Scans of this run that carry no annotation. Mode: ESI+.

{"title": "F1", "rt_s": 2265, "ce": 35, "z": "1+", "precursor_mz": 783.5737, "mzs": [520.390,521.370,502.318,503.058,554.122,765.480,539.163,310.232,723.980,500.443,443.293,726.998,766.562,575.886], "intensities": [100,57,50,37,29,20,19,17,11,11,10,9,9,8]}

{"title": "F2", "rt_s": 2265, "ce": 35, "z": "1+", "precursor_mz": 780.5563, "mzs": [500.339,520.457,502.112,613.976,597.431,697.407,421.443,362.349,518.511,628.329,550.084,553.313,443.154,283.805], "intensities": [100,58,50,37,25,23,22,20,19,17,16,15,12,10]}

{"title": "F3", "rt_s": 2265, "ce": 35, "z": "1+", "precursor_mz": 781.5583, "mzs": [763.379,502.220,698.459,520.210,529.525,501.299,500.235,697.271,598.399,519.418,722.493,671.486,491.179,618.911], "intensities": [100,99,88,56,54,53,48,42,37,28,27,25,24,23]}

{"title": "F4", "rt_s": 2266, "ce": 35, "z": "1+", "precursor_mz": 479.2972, "mzs": [461.249,338.315,337.252], "intensities": [100,89,10]}

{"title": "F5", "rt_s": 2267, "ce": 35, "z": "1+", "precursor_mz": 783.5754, "mzs": [502.552,503.473,520.176,599.513,521.414,723.553,568.394,355.164], "intensities": [100,59,30,29,27,19,9,7]}

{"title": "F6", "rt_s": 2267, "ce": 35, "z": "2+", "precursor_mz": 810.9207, "mzs": [736.299,736.982,679.875,680.515,788.055,1164.534,666.016,1165.547,722.395,723.018,1065.464,1221.524,793.665,1222.467], "intensities": [100,84,48,36,29,24,18,17,13,13,11,11,8,8]}

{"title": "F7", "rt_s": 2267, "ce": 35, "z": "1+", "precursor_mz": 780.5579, "mzs": [518.060,520.388,762.654,502.258,500.135,708.444,567.901,703.386,721.495,500.766,736.058,234.039,502.915,720.588], "intensities": [100,85,69,65,62,36,29,18,17,15,14,14,14,13]}

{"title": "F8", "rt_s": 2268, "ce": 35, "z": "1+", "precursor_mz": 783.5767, "mzs": [521.301,502.392,503.456,520.407,712.309,671.245,387.322,727.712,599.720], "intensities": [100,96,76,60,28,24,18,8,8]}

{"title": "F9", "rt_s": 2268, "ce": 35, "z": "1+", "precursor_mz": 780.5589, "mzs": [520.425,500.276,639.473,249.275,734.410,680.592,362.262,502.163,597.527,600.046,763.905,678.525,721.291,762.047], "intensities": [100,49,49,40,29,28,21,19,18,18,17,16,16,14]}

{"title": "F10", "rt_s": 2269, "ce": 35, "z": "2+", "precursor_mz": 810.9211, "mzs": [736.257,737.057,679.846,680.521,1164.557,788.024,722.570,666.005,1165.525,1065.477,793.516,1221.571,727.594,1222.602], "intensities": [100,100,59,44,35,30,27,21,17,14,14,13,10,9]}

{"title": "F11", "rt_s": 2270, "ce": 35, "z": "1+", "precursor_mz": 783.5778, "mzs": [502.188,520.555,521.461,502.917,662.679,765.514,484.469,501.171,443.180,503.740,722.447,754.219], "intensities": [100,53,47,31,26,23,17,12,11,7,6,6]}

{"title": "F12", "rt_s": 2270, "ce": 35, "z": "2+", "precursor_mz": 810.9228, "mzs": [736.287,736.995,679.846,680.503,788.126,1164.528,722.613,666.016,1165.556,1065.406,793.070,727.800,1221.487,994.446], "intensities": [100,93,63,42,38,34,25,23,20,15,13,12,12,9]}

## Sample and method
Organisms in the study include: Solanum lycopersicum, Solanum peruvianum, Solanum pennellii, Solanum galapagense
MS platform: LTQ-FT (Thermo Fisher Scientific)
This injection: organism: Solanum pennellii; cultivar: LA0716; tissue: fruit
Project: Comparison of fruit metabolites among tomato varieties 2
